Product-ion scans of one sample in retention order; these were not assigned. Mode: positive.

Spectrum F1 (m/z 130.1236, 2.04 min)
(130.1204, 100) (89.0649, 10) (88.9452, 9) (112.8588, 6)

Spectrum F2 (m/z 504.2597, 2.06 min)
(190.1445, 100) (172.1316, 18) (188.1290, 10) (190.1078, 9) (191.1480, 9) (173.1418, 5) (359.1089, 5) (343.1156, 5) (359.0785, 5) (337.1073, 5) (112.1135, 5) (341.1063, 4) (248.1604, 4) (185.1420, 4) (502.0840, 4) (163.0263, 4) (187.0355, 4) (192.1471, 4) (487.1672, 3) (116.1072, 3) (188.1788, 3) (299.1524, 3) (259.0208, 3) (318.1653, 3) (243.0563, 3) (316.1068, 3) (115.0297, 3) (326.1122, 3) (187.1828, 3) (201.0304, 3) (103.0926, 3) (212.0694, 3) (464.1235, 3) (234.1720, 3) (301.1687, 2) (150.0654, 2)

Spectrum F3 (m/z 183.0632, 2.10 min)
(183.0597, 100) (143.9427, 22) (93.0684, 21) (113.9653, 17) (165.0075, 14) (177.9794, 13) (131.9688, 11) (166.1274, 11) (165.1346, 10)

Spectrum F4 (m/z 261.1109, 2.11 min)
(261.1087, 100) (244.1539, 12) (100.0432, 11) (146.0447, 11) (118.0520, 7) (129.0939, 7) (165.0723, 7) (116.0727, 7) (225.1133, 7) (226.1480, 7) (198.1434, 7) (84.0819, 6) (225.1380, 6) (184.1337, 6) (200.0635, 6) (242.1703, 5) (245.1042, 5) (93.0679, 5) (88.0725, 5) (99.0740, 5) (198.1175, 5) (219.0159, 5) (214.1239, 5) (170.1013, 5) (200.0950, 4) (242.1145, 4) (256.9554, 4) (182.1154, 4) (209.1041, 4) (244.1901, 3) (113.0845, 3) (196.1161, 3) (203.1563, 3) (207.1004, 2) (216.1686, 2) (259.0967, 2)

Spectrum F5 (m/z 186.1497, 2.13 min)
(186.1461, 100) (126.1304, 34) (167.0699, 17) (115.1108, 15) (123.1199, 15) (102.0600, 14) (122.0686, 14) (112.0390, 14) (129.0538, 12) (105.0716, 12) (126.0411, 11) (132.0904, 11) (161.9720, 11) (153.0537, 10) (157.1476, 8) (121.0701, 7) (125.0560, 7)

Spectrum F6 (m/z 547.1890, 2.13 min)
(337.1039, 100) (338.1142, 29) (204.1569, 24) (233.0757, 13) (311.1552, 5) (234.0853, 5) (202.1407, 5) (337.0062, 4) (339.1203, 4) (149.0572, 4) (232.1499, 4) (234.1777, 3) (312.1665, 3) (357.1256, 3) (232.1332, 3) (334.1553, 3) (357.0972, 3) (179.0662, 2) (339.0862, 2) (105.0350, 2) (235.0489, 2) (343.1495, 2) (344.2043, 2) (234.1447, 2) (275.0247, 2) (367.1345, 2) (137.0595, 2) (234.0582, 2) (280.1154, 2) (204.0666, 2) (302.0330, 2) (259.1367, 2) (281.0271, 2) (217.0258, 2) (285.1273, 2) (312.1262, 2)

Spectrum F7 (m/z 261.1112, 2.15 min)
(261.1117, 100) (259.2030, 13) (120.0509, 13) (182.0955, 12) (224.1300, 11) (242.1730, 11) (116.0709, 9) (225.1162, 9) (184.1339, 8) (200.1343, 8) (242.1410, 8) (198.1466, 8) (120.0821, 7) (130.0390, 7) (166.0967, 7) (244.1436, 7) (105.0369, 7) (105.0762, 6) (196.1279, 6) (95.0565, 6) (134.0928, 6) (176.0773, 6) (227.1213, 6) (243.1262, 6) (146.0500, 6) (253.1574, 6) (201.1439, 5) (130.0545, 5) (143.0722, 5) (214.1356, 5) (166.1277, 5) (179.0837, 5) (207.0975, 5) (173.1102, 5) (179.1093, 5) (243.0974, 5)

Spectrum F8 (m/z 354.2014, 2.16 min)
(354.2032, 100) (337.1724, 25) (258.0604, 10) (319.1696, 10) (336.1824, 10) (307.1669, 8) (318.1615, 8) (337.1325, 7) (165.1465, 6) (350.2061, 6) (338.1720, 5) (159.0160, 5) (292.1797, 5) (307.1093, 5) (268.9748, 5) (194.1112, 5) (244.0519, 5) (320.1484, 5) (325.1730, 5) (326.1334, 5) (123.0546, 5) (281.9681, 5) (160.0863, 4) (171.1153, 4) (251.1391, 4) (281.0805, 4) (240.1653, 4) (144.1396, 4) (185.0836, 4) (289.1529, 4) (352.2076, 4) (161.0961, 4) (336.1119, 4) (325.1477, 4) (262.0550, 3) (274.1868, 3)

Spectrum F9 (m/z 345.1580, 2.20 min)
(163.0783, 100) (345.1600, 89) (185.0840, 48) (110.0726, 35) (156.0763, 26) (164.0824, 25) (154.0600, 17) (163.0334, 16) (105.0353, 15) (213.1069, 12) (343.1621, 11) (214.1222, 10) (215.0607, 9) (343.1921, 9) (267.0639, 9) (166.0820, 8) (171.0876, 7) (219.0782, 7) (186.1218, 7) (328.1653, 6) (166.0660, 6) (307.1645, 6) (340.9292, 6) (135.0438, 6) (300.1133, 6) (343.2283, 6) (251.0369, 6) (182.0511, 6) (264.1507, 6) (310.2110, 5) (105.0172, 5) (259.0258, 5) (329.1390, 5) (146.0504, 5) (105.0011, 5) (144.1433, 5)

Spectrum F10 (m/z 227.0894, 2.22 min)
(227.0874, 100) (184.1229, 17) (182.1538, 16) (208.1317, 13) (149.0641, 12) (211.1319, 12) (210.1452, 11) (197.0749, 8) (211.1011, 7) (146.0359, 7) (153.1274, 7) (208.0991, 7) (165.0971, 6) (153.0912, 6) (153.1489, 6) (163.0462, 6) (163.0167, 6) (180.1390, 6) (198.1518, 6) (225.1627, 6) (111.0701, 6) (209.1425, 5) (218.0410, 4) (190.1173, 4) (181.0773, 4) (182.1013, 4) (190.0930, 4) (197.0466, 3) (151.0706, 3) (209.0693, 3)

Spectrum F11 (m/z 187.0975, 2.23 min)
(170.1165, 100) (169.0899, 54) (151.0802, 27) (170.1664, 20) (115.1123, 19) (95.0878, 16) (123.0774, 15) (140.0347, 15) (163.1139, 10) (139.0751, 10) (146.9660, 9) (171.1511, 4) (91.9192, 3)

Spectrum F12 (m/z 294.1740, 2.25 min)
(294.1745, 100) (230.1790, 19) (105.0375, 12) (292.1610, 11) (170.1436, 9) (178.0589, 8) (184.1320, 8) (202.1470, 8) (154.1280, 7) (212.1681, 7) (230.1440, 6) (249.0854, 5) (260.1749, 5) (231.0451, 5) (261.1996, 4) (155.1074, 4) (261.0872, 4) (128.0503, 4) (101.0601, 4) (105.0711, 4) (200.1280, 4) (226.1354, 4) (277.2118, 4) (292.1978, 4) (142.0344, 4) (172.0694, 4) (182.0855, 4) (246.1397, 4) (138.1347, 3) (234.0755, 3) (246.0429, 3) (214.1622, 3) (274.1565, 3) (121.0650, 3) (179.0593, 3) (215.0278, 3)

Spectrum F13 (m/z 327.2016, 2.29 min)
(325.1872, 100) (133.0861, 61) (177.1125, 53) (170.0935, 44) (157.0709, 40) (266.1538, 38) (167.0816, 36) (285.1102, 35) (159.1026, 34) (252.0677, 32) (252.0027, 30) (239.1489, 30) (110.0703, 29) (117.0973, 29) (275.1254, 28) (213.1676, 27) (216.0629, 26) (159.1231, 25) (265.1075, 25) (311.1704, 25) (167.0644, 25) (179.1093, 25) (206.1443, 24) (151.0943, 23) (177.0671, 23) (194.0720, 23) (234.0553, 23) (265.2553, 23) (89.0643, 21) (105.0367, 21) (131.0715, 21) (183.0816, 21) (232.0169, 20) (263.1834, 20) (292.0735, 20) (285.2580, 19)

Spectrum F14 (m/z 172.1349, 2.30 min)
(172.1345, 100) (153.0914, 32) (85.0530, 22) (107.0830, 21) (85.0303, 20) (105.0675, 20) (125.0872, 17) (102.9671, 14) (143.0692, 14) (137.1017, 14) (111.0850, 11) (135.0485, 9)

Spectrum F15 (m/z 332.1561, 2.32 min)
(149.0591, 100) (150.0662, 12) (150.0503, 10) (161.0901, 9) (330.1864, 9) (152.0775, 8) (155.0993, 8) (125.0506, 8) (111.0852, 8) (145.0957, 7) (316.1680, 7) (216.1371, 6) (245.0898, 6) (98.1057, 6) (330.2208, 6) (227.0172, 6) (201.1343, 6) (280.1255, 6) (209.1079, 6) (215.1250, 6) (314.1914, 5) (147.0343, 5) (224.1736, 5) (148.0323, 5) (167.0709, 5) (148.0617, 5) (245.1553, 5) (146.0647, 5) (286.1629, 4) (298.1452, 4) (315.1094, 4) (151.0823, 4) (285.1362, 4) (312.2227, 4) (198.1358, 4) (242.1775, 4)

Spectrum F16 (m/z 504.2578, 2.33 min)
(190.1431, 100) (206.1441, 12) (191.1435, 11) (228.1549, 8) (172.1197, 5) (337.1058, 5) (263.1642, 4) (128.1018, 4) (102.0595, 4) (133.0786, 4) (319.0978, 4) (415.1954, 4) (130.0533, 4) (149.0634, 3) (175.0460, 3) (316.1293, 3) (431.1073, 3) (209.0481, 3) (305.1747, 3) (242.0232, 3) (190.0947, 3) (192.9523, 3) (231.0970, 3) (501.3060, 3) (354.0676, 3) (407.1690, 3) (458.1704, 3) (261.0610, 3) (265.1201, 3) (188.1471, 3) (244.0968, 3) (185.0964, 3) (203.0140, 3) (262.1647, 3) (245.0709, 3) (316.0562, 3)

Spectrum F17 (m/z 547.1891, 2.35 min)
(337.1038, 100) (338.1131, 30) (233.0708, 14) (365.1319, 5) (339.1135, 5) (234.0830, 4) (206.1373, 3) (278.1609, 3) (301.0988, 3) (528.2330, 3) (475.2064, 3) (466.2593, 3) (111.0016, 2) (257.0351, 2) (239.1500, 2) (190.1462, 2) (393.2003, 2) (159.0867, 2) (252.1200, 2) (332.1796, 2) (204.1700, 2) (287.1344, 2) (337.0106, 2) (357.1980, 2) (216.0813, 2) (131.0426, 2) (251.1305, 2) (345.1622, 2) (468.2643, 2) (272.1623, 2) (283.0220, 2) (397.1275, 2) (289.0810, 2) (203.2199, 2) (204.1526, 2) (238.1808, 2)

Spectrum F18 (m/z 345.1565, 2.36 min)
(345.1566, 100) (163.0741, 78) (110.0709, 27) (156.0739, 16) (224.0559, 15) (164.0697, 11) (164.0590, 10) (105.0208, 9) (327.1748, 7) (163.0363, 6) (105.0394, 6) (343.1865, 6) (225.0684, 4) (157.0150, 4) (224.1050, 4) (110.0448, 4) (215.1025, 4) (302.2155, 4) (132.0907, 4) (168.0954, 4) (106.0360, 4) (190.0838, 4) (186.1427, 4) (271.1740, 4) (158.0452, 3) (284.1537, 3) (167.1255, 3) (111.0660, 3) (130.0864, 3) (300.1118, 3) (193.0878, 3) (299.1385, 3) (136.0848, 3) (187.1426, 3) (178.0629, 3) (216.1286, 3)

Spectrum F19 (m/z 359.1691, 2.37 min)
(359.1701, 100) (170.0923, 42) (163.0752, 41) (124.0859, 18) (238.0842, 17) (164.0766, 6) (341.1811, 5) (172.1316, 5) (239.0940, 4) (191.1133, 4) (229.1159, 3) (313.1501, 3) (105.0352, 3) (300.0915, 3) (296.1403, 3) (196.0720, 3) (357.2147, 3) (357.1693, 3) (156.0764, 2) (260.1841, 2) (301.2117, 2) (214.1496, 2) (190.0807, 2) (342.2328, 2) (172.1832, 2) (303.1298, 2) (188.1308, 2) (197.1159, 2) (298.1911, 2) (255.1533, 2) (123.0762, 2) (206.1098, 2) (340.2187, 2) (217.1594, 2) (142.9372, 2) (173.1035, 2)

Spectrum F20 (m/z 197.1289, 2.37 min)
(197.1295, 100) (95.0584, 17) (156.0544, 13) (135.0835, 12) (181.1192, 12) (179.1262, 11) (138.1157, 10) (179.1427, 9) (105.0310, 9) (179.0704, 7) (153.0855, 7) (133.1106, 6) (181.0465, 5)

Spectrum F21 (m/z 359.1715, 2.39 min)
(359.1718, 100) (170.0934, 40) (163.0743, 27) (124.0885, 17) (238.0808, 13) (357.1955, 4) (196.0703, 4) (171.0847, 4) (163.0417, 3) (152.0814, 2) (125.0897, 2) (197.1269, 2) (105.0319, 2) (357.2372, 2) (164.0834, 2) (229.1109, 2) (105.0709, 2) (201.1249, 2) (339.2263, 2) (150.0687, 2) (239.0814, 2) (313.1600, 2) (124.0420, 2) (166.0986, 2) (261.1412, 2) (342.2129, 2) (242.1591, 1) (220.0609, 1) (201.1053, 1) (322.1485, 1) (190.0758, 1) (281.0940, 1) (199.1878, 1) (192.0798, 1) (343.2231, 1) (170.0410, 1)

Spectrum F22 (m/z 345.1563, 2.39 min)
(163.0761, 100) (345.1544, 85) (164.0831, 25) (110.0734, 16) (156.0788, 16) (105.0318, 11) (163.0479, 11) (230.0857, 9) (190.0770, 8) (174.0595, 6) (249.0080, 6) (343.1847, 5) (167.1411, 5) (165.0817, 5) (241.0348, 5) (224.0658, 5) (269.1250, 4) (157.0814, 4) (142.0507, 4) (171.0073, 4) (225.0578, 4) (244.0670, 4) (230.1580, 4) (86.1010, 4) (198.0818, 4) (125.0539, 4) (187.0922, 4) (211.1333, 4) (263.0708, 4) (343.2834, 4) (299.1151, 4) (163.0240, 4) (164.0130, 4) (322.2393, 4) (241.1741, 4) (130.0489, 3)

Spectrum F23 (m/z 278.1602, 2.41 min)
(278.1596, 100) (276.1805, 15) (118.0464, 11) (204.0463, 6) (276.1435, 5) (258.1716, 4) (184.1244, 4) (101.0500, 4) (196.1356, 3) (227.1102, 3) (216.1566, 3) (199.1521, 3) (107.0529, 3) (120.0822, 3) (234.0676, 2) (88.0331, 2) (224.1320, 2) (267.0391, 2) (105.0394, 2) (121.0719, 2) (178.1224, 2) (232.1604, 2) (175.0334, 2) (236.1294, 2) (182.1416, 2) (100.0391, 2) (102.0599, 2) (155.1166, 2) (212.1024, 2) (92.0635, 2) (112.0811, 2) (195.0911, 2) (188.1265, 2) (266.1429, 2) (185.9954, 2) (197.1509, 2)

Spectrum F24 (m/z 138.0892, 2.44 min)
(138.0912, 100) (120.0495, 13)

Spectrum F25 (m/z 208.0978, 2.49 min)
(208.1007, 100) (91.0564, 42) (118.0534, 36) (190.0800, 34) (148.0807, 28) (126.0743, 27) (133.1074, 27) (163.0805, 25) (105.0691, 24) (143.1103, 24) (181.0307, 24) (171.1025, 23) (161.1090, 22) (170.1093, 20) (191.0871, 20) (188.1301, 20) (149.0957, 19) (97.0993, 19) (199.0625, 19) (143.9974, 14) (162.0958, 12)

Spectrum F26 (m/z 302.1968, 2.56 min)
(302.2013, 100) (244.1813, 14) (266.1754, 13) (132.1039, 10) (236.1724, 7) (285.1079, 7) (99.0513, 7) (128.0919, 7) (184.1360, 7) (172.1353, 6) (140.0714, 6) (226.1073, 6) (211.9417, 6) (112.0781, 6) (149.1030, 6) (278.1757, 6) (221.0762, 6) (174.0999, 5) (238.1759, 5) (172.1196, 5) (225.0956, 5) (156.0896, 5) (156.1037, 5) (226.1657, 5) (98.0550, 5) (159.1126, 5) (164.1189, 5) (201.0465, 5) (285.0656, 5) (123.0431, 5) (158.1352, 5) (123.0933, 4) (130.0787, 4) (213.0602, 4) (216.1425, 4) (228.1143, 4)

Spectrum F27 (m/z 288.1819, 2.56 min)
(174.0775, 100) (242.1782, 41) (230.1743, 17) (128.0719, 9) (212.1616, 8) (272.1942, 8) (176.0809, 7) (271.1172, 7) (128.0455, 7) (272.1494, 7) (135.0826, 6) (217.0816, 6) (243.1919, 6) (130.1201, 5) (112.0748, 5) (244.1366, 5) (112.1117, 5) (99.0762, 5) (120.0717, 5) (215.1247, 5) (237.0669, 5) (270.1306, 5) (175.0848, 5) (146.0542, 4) (189.0861, 4) (220.1017, 4) (155.0600, 4) (225.1117, 4) (223.1458, 4) (100.0753, 4) (111.0740, 4) (144.0941, 4) (95.0638, 4) (152.0755, 4) (180.1390, 4) (125.0603, 4)

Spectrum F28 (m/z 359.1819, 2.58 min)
(163.0749, 100) (174.0782, 52) (357.1991, 39) (157.0621, 29) (172.0583, 24) (170.1193, 16) (314.1858, 15) (342.1763, 15) (314.2090, 13) (128.0622, 13) (342.2312, 12) (202.1467, 11) (343.2262, 10) (341.1353, 9) (156.0710, 9) (189.1189, 9) (209.1101, 9) (251.0757, 9) (105.0349, 8) (256.1856, 8) (136.0804, 8) (323.0725, 8) (198.0851, 7) (250.1881, 7) (173.1092, 7) (340.2069, 7) (223.0666, 7) (217.0910, 7) (265.1535, 6) (186.1516, 6) (215.0075, 6) (296.1499, 6) (164.0672, 6) (315.2299, 6) (324.1970, 6) (276.0838, 6)

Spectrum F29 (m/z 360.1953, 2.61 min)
(174.0765, 100) (163.0767, 53) (128.0728, 42) (156.0668, 25) (358.1907, 16) (129.0741, 12) (172.0622, 12) (101.0603, 11) (342.2269, 11) (343.2297, 11) (157.0739, 11) (175.0809, 10) (314.1953, 10) (358.2242, 9) (100.0770, 8) (340.2257, 7) (105.0305, 6) (185.0996, 6) (341.2097, 6) (174.0197, 6) (315.1928, 6) (189.1013, 6) (343.1666, 6) (202.1418, 6) (164.0636, 5) (200.1470, 5) (228.1387, 5) (173.0610, 5) (358.1367, 5) (196.1196, 5) (117.0651, 5) (324.1786, 4) (323.1776, 4) (158.1190, 4) (343.0593, 4) (173.1231, 4)

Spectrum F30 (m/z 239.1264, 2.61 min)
(163.0778, 100) (192.1442, 37) (220.1081, 29) (164.0785, 26) (221.1271, 24) (220.1414, 22) (195.1114, 22) (161.0879, 21) (222.1602, 21) (165.0891, 19) (150.0928, 19) (192.1132, 18) (117.0944, 16) (175.0461, 15) (193.1062, 15) (187.0768, 14) (210.1339, 14) (211.0796, 14) (165.1360, 14) (177.1166, 13) (194.0934, 12) (199.0491, 12) (128.0721, 11) (184.9139, 11) (207.0305, 11) (107.0586, 11) (231.0580, 10) (223.0877, 10) (193.1391, 7)

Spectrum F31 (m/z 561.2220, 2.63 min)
(387.1318, 100) (249.0641, 24) (231.0547, 22) (388.1349, 19) (213.0421, 18) (405.1506, 6) (195.0338, 6) (389.1420, 5) (386.1445, 4) (404.1653, 4) (337.1059, 4) (232.0591, 4) (250.0666, 3) (387.0428, 3) (388.0686, 2) (391.1343, 2) (428.1742, 1) (338.0986, 1) (267.0876, 1) (251.0908, 1) (251.0728, 1) (299.1295, 1) (386.9736, 1)

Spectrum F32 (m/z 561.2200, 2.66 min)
(387.1338, 100) (249.0678, 67) (337.1074, 58) (404.1549, 45) (386.1299, 27) (242.1175, 24) (390.1516, 22) (231.0218, 21) (231.0582, 21) (231.0105, 19) (403.1810, 19) (388.1181, 19) (387.0378, 18) (213.0302, 18) (267.1485, 17) (386.1928, 16) (257.1414, 15) (207.1124, 14) (388.1532, 14) (323.1871, 14) (286.1109, 14) (365.1388, 13) (192.0963, 13) (523.2404, 13) (299.0947, 13) (254.1375, 13) (198.1079, 12) (218.0839, 12) (267.0690, 12) (213.0143, 12) (318.1354, 12) (338.1149, 12) (403.0989, 12) (144.1045, 12) (335.0650, 12) (257.0457, 12)

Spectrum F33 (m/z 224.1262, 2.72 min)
(224.1282, 100) (207.1310, 4) (207.0924, 2) (83.0539, 2) (193.1123, 2) (97.0283, 2) (207.0519, 2) (161.1017, 2) (84.9609, 2) (135.9475, 2) (206.1517, 2) (95.0468, 2) (179.1168, 2) (123.0477, 2) (147.1084, 2) (215.1332, 2) (152.0687, 2) (155.0658, 2) (206.1695, 2) (208.1001, 2) (137.0529, 1) (206.1145, 1) (208.0739, 1) (209.1055, 1) (137.0681, 1) (164.0742, 1) (112.1169, 1) (123.0776, 1) (128.0661, 1) (178.0956, 1) (109.0857, 1) (196.0320, 1) (189.0979, 1) (95.0824, 1) (193.1410, 1) (194.0804, 1)

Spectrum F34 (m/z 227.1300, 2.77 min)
(227.1268, 100) (209.1183, 56) (165.0498, 37) (209.1537, 18) (210.1212, 14) (163.1107, 14) (121.1031, 10) (181.1200, 10) (127.1129, 9) (95.0886, 9) (98.0591, 8) (123.0789, 8) (149.0944, 8) (107.0788, 8) (170.1610, 7) (153.1190, 7) (121.0293, 6) (140.1131, 6) (211.1082, 6) (149.0309, 6) (189.1084, 6) (173.1385, 6) (185.1126, 6) (139.0065, 6) (212.0956, 6) (145.1065, 5) (151.1148, 5) (109.0498, 5) (135.0756, 5) (149.0522, 5) (150.0590, 5) (167.1058, 5) (181.0400, 5) (163.0734, 5) (137.0405, 5) (171.0700, 5)

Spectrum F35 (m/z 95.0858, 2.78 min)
(95.0865, 100) (95.0587, 15)

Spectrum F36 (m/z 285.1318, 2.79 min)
(285.1303, 100) (283.1598, 14) (283.1932, 11) (283.1078, 7) (215.0587, 7) (267.1036, 5) (267.1331, 5) (128.0927, 4) (165.0173, 4) (266.1001, 4) (265.2398, 4) (249.1150, 3) (93.0522, 3) (109.0657, 3) (223.1408, 3) (167.1508, 3) (241.1599, 3) (205.0769, 3) (95.0763, 3) (155.1089, 3) (101.9226, 3) (229.1066, 3) (269.1257, 3) (102.0328, 3) (112.0799, 3) (206.0075, 3) (132.0557, 3) (189.1151, 3) (221.0729, 3) (235.1877, 3) (238.1524, 3) (197.0875, 3) (229.0178, 3) (173.1010, 3) (130.0518, 3) (240.1641, 3)

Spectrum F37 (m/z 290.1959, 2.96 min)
(290.1946, 100) (288.2148, 67) (212.1636, 28) (288.1780, 19) (186.1448, 15) (228.1969, 14) (243.2181, 13) (242.2122, 13) (273.1425, 12) (228.1754, 12) (210.1807, 11) (242.1741, 11) (255.1536, 11) (213.1315, 10) (214.1594, 10) (272.1557, 10) (194.1552, 10) (254.1789, 10) (271.2069, 9) (175.0848, 9) (224.1591, 8) (191.1063, 8) (255.1336, 8) (230.1694, 8) (183.1196, 7) (100.1139, 7) (273.2023, 7) (149.0378, 7) (107.0906, 7) (100.0995, 7) (261.0033, 7) (144.0975, 7) (216.1256, 7) (236.1531, 7) (288.1054, 6) (182.2057, 6)

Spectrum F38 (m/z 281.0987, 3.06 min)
(281.1000, 100) (279.1897, 6) (227.0560, 4) (134.0957, 4) (264.1184, 3) (135.0893, 3) (123.0389, 3) (209.0554, 3) (129.0934, 3) (95.0870, 3) (138.0983, 3) (205.1411, 3) (259.0521, 2) (169.0887, 2) (251.1001, 2) (137.0959, 2) (194.1144, 2) (199.1818, 2) (262.1801, 2) (227.1405, 2) (263.0706, 2) (247.2411, 2) (209.1071, 2) (222.1637, 2) (207.1471, 2) (263.1791, 2) (263.2063, 2) (262.1365, 2) (265.1687, 2) (266.2014, 2) (279.1205, 2) (133.0707, 2) (253.0945, 2) (269.2638, 2) (93.0700, 2) (180.8274, 2)

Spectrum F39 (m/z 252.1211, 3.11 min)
(252.1218, 100) (211.0962, 14) (177.1336, 9) (236.1658, 8) (136.0838, 8) (169.0896, 8) (174.0968, 7) (236.1846, 7) (175.0997, 7) (165.1348, 6) (236.2103, 6) (171.0895, 6) (217.1201, 6) (219.1081, 6) (191.0794, 6) (250.1849, 5) (131.0850, 5) (235.1836, 5) (120.0458, 5) (217.0520, 4) (250.1057, 4) (108.0380, 4) (216.1106, 4) (234.1283, 4) (130.0661, 4) (227.0627, 3) (196.1028, 2)

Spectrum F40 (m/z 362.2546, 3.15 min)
(172.1323, 100) (362.2530, 41) (344.2378, 30) (173.1358, 13) (163.0745, 9) (154.1248, 8) (360.2394, 7) (345.2426, 7) (105.0372, 5) (291.1917, 4) (174.1337, 3) (202.1446, 3) (360.1841, 3) (142.1263, 3) (154.0999, 3) (179.0967, 3) (189.1072, 3) (225.0841, 3) (342.2304, 2) (309.2134, 2) (119.0892, 2) (130.1237, 2) (309.1879, 2) (164.0834, 2) (158.1200, 2) (99.0840, 2) (345.1692, 2) (149.0645, 2) (140.1130, 2) (343.2339, 2) (210.1559, 2) (161.0818, 2) (167.0728, 2) (190.0900, 2) (155.1060, 2) (139.1145, 2)

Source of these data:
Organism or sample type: Homo sapiens
Instrument: maXis
Treatment: decomposition of donor body outdoors
Extract: 80% methanol
Method: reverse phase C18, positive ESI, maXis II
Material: skin swab
Clinical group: deceased
Dataset: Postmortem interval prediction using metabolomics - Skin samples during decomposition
